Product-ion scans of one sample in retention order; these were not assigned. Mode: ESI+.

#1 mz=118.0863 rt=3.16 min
118.088   100
116.965   12
118.125   10
117.958   8

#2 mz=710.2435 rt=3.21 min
153.053   100
500.154   83
530.165   80
468.127   68
531.167   35
177.056   26
512.150   24
353.101   23
337.102   21
325.096   19
355.118   19
321.088   17
323.090   17
501.158   16
470.135   15
207.064   14
147.043   14
469.132   13

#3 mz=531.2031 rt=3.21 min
207.066   100
367.118   21
175.038   19
369.122   18
177.055   15
208.071   13
351.109   10
501.162   10
201.055   8
355.117   8
221.060   8
119.046   8
293.084   7
213.065   7
385.115   7
153.058   6
403.101   6
163.079   6

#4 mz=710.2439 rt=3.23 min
500.151   100
153.054   94
468.129   83
530.166   77
177.054   62
501.153   34
265.085   33
279.059   32
353.107   29
469.136   25
208.070   24
323.100   24
531.171   24
297.112   23
351.126   22
201.058   21
277.083   21
355.116   21

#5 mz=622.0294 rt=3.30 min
622.028   100
207.066   24
177.055   17
325.105   13
540.022   12
337.107   11
248.912   11
148.047   10
253.151   9
125.097   8
109.028   8
291.940   8
317.065   8
371.049   7
372.917   7
620.282   7
121.104   7
191.069   7

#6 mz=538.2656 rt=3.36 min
503.229   100
207.066   50
459.240   50
161.059   33
383.186   32
457.229   29
407.214   28
441.227   26
504.233   24
485.217   21
389.198   20
305.172   19
365.183   18
175.076   17
384.195   16
185.094   15
259.174   15
229.123   15

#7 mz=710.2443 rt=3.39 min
530.161   100
207.063   78
177.053   71
500.153   63
694.259   61
468.124   59
153.058   44
175.036   34
531.158   31
365.101   31
353.097   27
351.109   26
326.141   25
321.076   24
325.112   23
601.119   21
694.176   21
103.040   21

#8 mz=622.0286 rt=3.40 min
622.029   100
207.068   39
177.055   14
175.039   13
231.065   10
369.114   7
208.067   6
493.670   6
289.947   6
293.148   5
312.263   5
218.167   5
217.087   4
288.979   4
393.982   4
510.466   4
552.307   4
210.089   4

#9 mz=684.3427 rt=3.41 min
684.338   100
183.148   45
146.062   33
293.127   20
120.080   19
282.120   15
249.104   13
356.200   13
474.205   13
265.131   13
355.125   12
177.053   11
211.145   11
325.112   10
377.096   10
357.193   9
207.068   8
215.078   8

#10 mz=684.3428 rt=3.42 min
684.338   100
183.151   16
146.060   15
474.200   8
177.057   6
120.080   6
275.130   6
356.197   6
502.201   5
249.111   5
211.141   5
293.134   5
475.209   5
265.136   5
523.186   5
355.122   4
615.276   4
309.122   4

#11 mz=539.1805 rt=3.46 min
121.029   100
539.187   49
377.117   30
309.054   19
207.068   14
392.128   13
324.063   11
175.039   9
395.485   8
498.494   8
177.055   7
189.093   7
307.108   7
122.035   6
507.497   6
378.109   5
282.093   5
410.136   5

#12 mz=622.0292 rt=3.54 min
622.026   100
356.120   12
375.107   11
369.104   10
177.059   9
339.105   9
355.118   9
175.042   9
207.060   9
337.111   9
202.067   8
347.090   8
317.061   8
287.950   8
201.053   7
241.946   7
246.922   7
334.097   6

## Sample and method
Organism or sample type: Citrus sinensis
Instrument: maXis 4G
Preparation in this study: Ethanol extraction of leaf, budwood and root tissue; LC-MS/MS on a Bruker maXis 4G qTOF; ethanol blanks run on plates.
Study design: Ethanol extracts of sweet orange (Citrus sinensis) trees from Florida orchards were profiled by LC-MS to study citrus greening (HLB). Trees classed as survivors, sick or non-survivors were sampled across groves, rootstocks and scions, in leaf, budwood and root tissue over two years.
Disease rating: 4
Health: Sick
Material: Budwood
Genotype: rootstock Swingle
Setting: orchard grove
Extract: ethanol
Strain: Valencia scion
Title: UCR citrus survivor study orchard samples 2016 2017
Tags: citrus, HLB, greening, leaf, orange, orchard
